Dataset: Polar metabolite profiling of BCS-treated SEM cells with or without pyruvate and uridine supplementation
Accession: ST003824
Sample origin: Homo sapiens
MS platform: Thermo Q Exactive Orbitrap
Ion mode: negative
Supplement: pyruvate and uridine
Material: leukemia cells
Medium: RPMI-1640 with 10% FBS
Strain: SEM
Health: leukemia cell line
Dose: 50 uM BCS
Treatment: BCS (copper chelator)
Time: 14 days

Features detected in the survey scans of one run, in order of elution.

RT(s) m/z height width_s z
429 760.967 9.7e4 6 -
429 150.017 8.3e4 10 -
429 342.983 8.2e4 9 -
429 442.969 8.1e4 4 -
429 359.002 7.9e4 10 -
429 200.174 7.3e4 26 -
429 576.080 6.9e4 7 -
430 364.954 3.2e5 9 -
430 595.974 1.7e5 7 1
430 364.918 8.6e4 6 -
430 349.053 8.2e4 6 -
430 402.946 5.7e4 9 -
431 752.976 1.2e6 9 1
431 119.035 1.0e6 10 -
431 155.000 6.8e5 12 -
431 323.062 4.4e5 10 1
431 153.067 3.8e5 12 -
431 557.019 3.6e5 7 1
431 249.061 3.5e5 12 -
431 116.035 3.3e5 13 -
431 340.991 2.8e5 5 -
431 368.983 2.6e5 10 -
431 157.025 2.5e5 10 -
431 171.066 2.4e5 63 -
431 555.003 2.0e5 6 1
431 153.992 2.0e5 9 -
431 368.993 1.9e5 9 -
431 124.991 1.8e5 6 -
431 333.046 1.6e5 6 -
431 744.988 1.5e5 6 -
431 187.025 1.5e5 10 -
431 144.030 1.4e5 12 -
431 74.025 1.2e5 9 -
431 389.052 1.1e5 9 -
431 149.045 9.8e4 6 -
431 187.072 8.2e4 7 -
431 351.960 8.1e4 6 -
431 159.030 7.9e4 18 -
431 111.020 7.6e4 27 -
431 274.057 7.6e4 9 -
431 201.088 7.5e4 9 -
431 572.115 7.3e4 4 -
431 309.171 5.9e4 4 -
431 259.046 5.4e4 10 -
432 381.969 1.9e5 8 -
432 439.045 1.3e5 6 -
432 365.946 8.3e4 9 -
432 651.092 6.1e4 6 -
432 730.992 1.1e6 7 1
432 120.999 1.0e6 10 -
432 593.959 8.2e5 9 1
432 565.005 7.2e5 6 1
432 142.015 4.6e5 10 -
432 122.007 2.9e5 10 -
432 291.008 2.8e5 9 -
432 91.249 2.6e5 10 -
432 363.039 2.2e5 9 -
432 373.022 2.2e5 15 -
432 319.048 2.2e5 9 -
432 774.959 2.1e5 9 -
432 122.025 2.1e5 108 -
432 389.015 2.0e5 7 -
432 189.041 1.9e5 9 -
432 126.020 1.7e5 12 -
432 108.004 1.5e5 45 -
432 153.993 1.4e5 7 -
432 113.036 1.4e5 12 -
432 410.047 1.3e5 15 -
432 118.041 1.2e5 106 -
432 533.983 1.2e5 9 -
432 134.049 1.2e5 7 -
432 371.974 1.1e5 4 -
432 124.004 1.1e5 9 -
432 288.975 1.1e5 9 -
432 203.067 9.7e4 9 -
432 722.999 9.6e4 6 -
432 345.024 9.4e4 4 -
432 465.100 9.2e4 9 -
432 151.051 9.2e4 10 -
432 162.041 8.6e4 7 -
432 304.067 7.7e4 9 -
432 183.078 7.3e4 12 -
432 493.063 7.2e4 7 -
432 372.025 7.0e4 3 -
432 229.959 6.6e4 9 -
432 247.046 6.1e4 6 -
432 256.046 5.4e4 6 -
432 519.966 5.3e4 10 -
433 564.008 1.6e5 6 -
433 335.059 7.5e4 60 -
434 114.056 1.1e6 4 -
434 112.988 5.5e5 4 -
434 294.993 3.2e5 15 -
434 165.067 2.4e5 10 -
434 203.019 2.3e5 9 -
434 275.041 1.9e5 9 -
434 110.025 1.5e5 111 -
434 177.092 1.4e5 86 -
434 207.051 1.1e5 32 -
434 429.052 1.1e5 7 -
